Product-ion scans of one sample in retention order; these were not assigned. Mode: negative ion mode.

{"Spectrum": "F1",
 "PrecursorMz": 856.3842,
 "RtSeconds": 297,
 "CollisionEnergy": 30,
 "peaks": [[856.396, 999], [826.424, 108]]}

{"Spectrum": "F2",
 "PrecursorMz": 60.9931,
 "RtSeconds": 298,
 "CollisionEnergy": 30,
 "peaks": [[60.997, 999]]}

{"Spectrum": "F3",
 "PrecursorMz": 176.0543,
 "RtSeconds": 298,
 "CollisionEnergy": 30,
 "peaks": [[115.975, 999], [60.019, 719], [59.015, 713]]}

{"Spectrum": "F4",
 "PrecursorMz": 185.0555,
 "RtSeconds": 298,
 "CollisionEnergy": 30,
 "peaks": [[100.974, 999]]}

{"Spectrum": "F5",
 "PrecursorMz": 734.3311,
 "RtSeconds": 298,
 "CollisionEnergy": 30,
 "peaks": [[734.378, 380], [734.360, 999], [734.316, 285]]}

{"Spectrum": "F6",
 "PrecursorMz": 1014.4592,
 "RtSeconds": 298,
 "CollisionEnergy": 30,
 "peaks": [[1014.552, 174], [1014.487, 65], [1014.455, 999]]}

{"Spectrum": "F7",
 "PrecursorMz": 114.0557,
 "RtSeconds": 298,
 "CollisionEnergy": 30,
 "peaks": [[114.059, 999]]}

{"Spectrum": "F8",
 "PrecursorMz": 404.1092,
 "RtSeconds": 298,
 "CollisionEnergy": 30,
 "peaks": [[201.024, 990], [142.052, 999], [59.014, 215]]}

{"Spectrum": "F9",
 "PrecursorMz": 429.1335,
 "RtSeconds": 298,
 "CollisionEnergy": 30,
 "peaks": [[61.989, 999]]}

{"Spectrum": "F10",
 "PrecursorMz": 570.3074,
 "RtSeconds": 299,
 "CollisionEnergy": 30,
 "peaks": [[570.301, 999], [116.074, 300]]}

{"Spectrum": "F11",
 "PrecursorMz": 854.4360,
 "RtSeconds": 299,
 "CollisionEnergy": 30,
 "peaks": [[854.436, 999], [836.457, 494], [836.427, 165], [824.475, 245], [824.443, 164], [824.412, 981]]}

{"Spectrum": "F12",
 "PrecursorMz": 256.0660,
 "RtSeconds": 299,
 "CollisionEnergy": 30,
 "peaks": [[114.064, 290], [114.053, 436], [72.991, 310], [61.991, 999]]}

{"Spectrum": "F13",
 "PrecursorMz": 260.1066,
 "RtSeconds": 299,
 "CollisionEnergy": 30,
 "peaks": [[157.079, 611], [145.097, 587], [59.014, 999]]}

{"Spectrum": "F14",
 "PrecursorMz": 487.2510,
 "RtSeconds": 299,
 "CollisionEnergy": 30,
 "peaks": [[487.250, 458], [443.225, 999], [59.015, 84]]}

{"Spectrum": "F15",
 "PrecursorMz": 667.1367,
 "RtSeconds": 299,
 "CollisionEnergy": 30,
 "peaks": [[667.138, 999], [210.994, 6]]}

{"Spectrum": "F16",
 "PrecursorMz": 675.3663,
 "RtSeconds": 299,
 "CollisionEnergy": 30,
 "peaks": [[675.360, 677], [631.287, 131], [612.371, 999], [61.988, 833]]}

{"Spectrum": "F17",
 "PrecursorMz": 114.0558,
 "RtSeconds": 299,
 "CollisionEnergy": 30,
 "peaks": [[114.057, 999]]}

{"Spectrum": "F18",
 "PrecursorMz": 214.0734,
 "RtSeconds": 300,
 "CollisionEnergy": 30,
 "peaks": [[186.032, 350], [168.018, 999], [83.052, 937], [59.016, 197]]}

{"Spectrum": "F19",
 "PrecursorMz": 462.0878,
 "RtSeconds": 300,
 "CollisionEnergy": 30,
 "peaks": [[462.091, 999], [361.061, 64], [244.083, 53], [241.006, 73], [96.961, 13]]}

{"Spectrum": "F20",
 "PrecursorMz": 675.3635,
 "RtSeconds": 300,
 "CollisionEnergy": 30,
 "peaks": [[675.362, 228], [612.376, 999], [61.989, 635]]}

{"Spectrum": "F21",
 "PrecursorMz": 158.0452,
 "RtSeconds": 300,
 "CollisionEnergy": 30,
 "peaks": [[84.044, 388], [61.988, 999]]}

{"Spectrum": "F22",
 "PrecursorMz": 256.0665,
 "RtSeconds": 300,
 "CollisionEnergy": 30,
 "peaks": [[114.054, 678], [61.987, 999]]}

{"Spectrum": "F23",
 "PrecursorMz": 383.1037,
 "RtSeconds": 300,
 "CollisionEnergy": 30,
 "peaks": [[197.094, 750], [197.082, 750], [139.038, 420], [126.028, 999], [61.987, 140]]}

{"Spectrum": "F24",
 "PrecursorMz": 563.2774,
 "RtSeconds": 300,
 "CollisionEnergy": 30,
 "peaks": [[563.280, 999], [196.076, 104]]}

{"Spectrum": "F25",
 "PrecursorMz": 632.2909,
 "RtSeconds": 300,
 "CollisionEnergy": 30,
 "peaks": [[265.149, 999]]}

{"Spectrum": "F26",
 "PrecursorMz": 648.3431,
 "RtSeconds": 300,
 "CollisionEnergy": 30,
 "peaks": [[612.369, 999], [610.413, 56], [427.260, 71]]}

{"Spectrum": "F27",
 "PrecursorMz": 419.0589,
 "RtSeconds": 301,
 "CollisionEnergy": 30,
 "peaks": [[359.042, 999], [145.024, 190], [127.054, 297], [112.987, 168], [61.986, 290]]}

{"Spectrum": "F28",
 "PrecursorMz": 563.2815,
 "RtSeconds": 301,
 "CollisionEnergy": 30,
 "peaks": [[563.281, 999], [509.033, 28], [432.167, 118], [339.907, 139], [248.977, 59], [196.075, 123], [126.017, 42], [116.073, 54]]}

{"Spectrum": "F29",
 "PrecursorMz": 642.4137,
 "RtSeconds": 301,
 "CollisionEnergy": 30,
 "peaks": [[642.417, 999], [598.386, 588], [265.145, 65]]}

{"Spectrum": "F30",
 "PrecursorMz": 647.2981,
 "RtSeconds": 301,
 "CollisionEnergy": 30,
 "peaks": [[647.301, 999], [647.277, 65]]}

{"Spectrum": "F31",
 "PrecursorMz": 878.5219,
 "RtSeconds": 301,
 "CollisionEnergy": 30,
 "peaks": [[878.533, 178], [265.149, 999]]}

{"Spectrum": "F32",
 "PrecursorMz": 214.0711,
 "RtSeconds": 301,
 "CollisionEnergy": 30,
 "peaks": [[110.061, 999]]}

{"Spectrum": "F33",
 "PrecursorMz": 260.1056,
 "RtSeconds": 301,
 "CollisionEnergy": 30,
 "peaks": [[114.001, 999], [59.017, 320], [58.028, 475]]}

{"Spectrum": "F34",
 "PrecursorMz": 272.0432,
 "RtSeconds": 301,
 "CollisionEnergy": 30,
 "peaks": [[142.018, 178], [114.054, 478], [61.990, 999]]}

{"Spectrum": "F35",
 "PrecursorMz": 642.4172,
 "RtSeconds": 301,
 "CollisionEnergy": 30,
 "peaks": [[642.423, 999], [598.431, 43], [598.407, 43], [598.387, 248], [598.368, 118]]}

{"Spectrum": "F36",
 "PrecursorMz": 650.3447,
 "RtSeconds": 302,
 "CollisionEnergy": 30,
 "peaks": [[614.368, 187], [612.371, 999], [522.216, 33], [442.295, 51], [428.286, 40], [427.263, 106]]}

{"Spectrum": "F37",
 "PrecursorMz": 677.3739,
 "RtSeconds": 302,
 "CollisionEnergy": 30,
 "peaks": [[677.366, 492], [659.291, 37], [614.397, 198], [614.378, 999], [612.387, 468], [596.354, 178], [429.274, 60], [277.237, 97], [276.748, 73], [63.992, 47], [61.989, 457]]}

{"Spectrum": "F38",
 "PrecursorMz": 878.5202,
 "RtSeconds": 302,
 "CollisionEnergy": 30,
 "peaks": [[878.507, 394], [613.383, 49], [612.359, 33], [265.146, 999]]}

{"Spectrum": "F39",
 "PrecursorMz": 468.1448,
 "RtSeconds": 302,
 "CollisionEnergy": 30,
 "peaks": [[61.988, 999]]}

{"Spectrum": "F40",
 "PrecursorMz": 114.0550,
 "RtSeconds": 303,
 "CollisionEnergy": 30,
 "peaks": [[114.060, 999]]}

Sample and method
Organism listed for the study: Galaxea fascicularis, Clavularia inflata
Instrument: ABI Sciex 6600 TripleTOF
Sample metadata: material: whole coral holobiont; time: 72 h; method: HILIC, negative mode; treatment: heat stress (33 °C); chromatography: HILIC; ACQUITY UPLC BEH Amide (100 x 2.1mm,1.7um)
Dataset: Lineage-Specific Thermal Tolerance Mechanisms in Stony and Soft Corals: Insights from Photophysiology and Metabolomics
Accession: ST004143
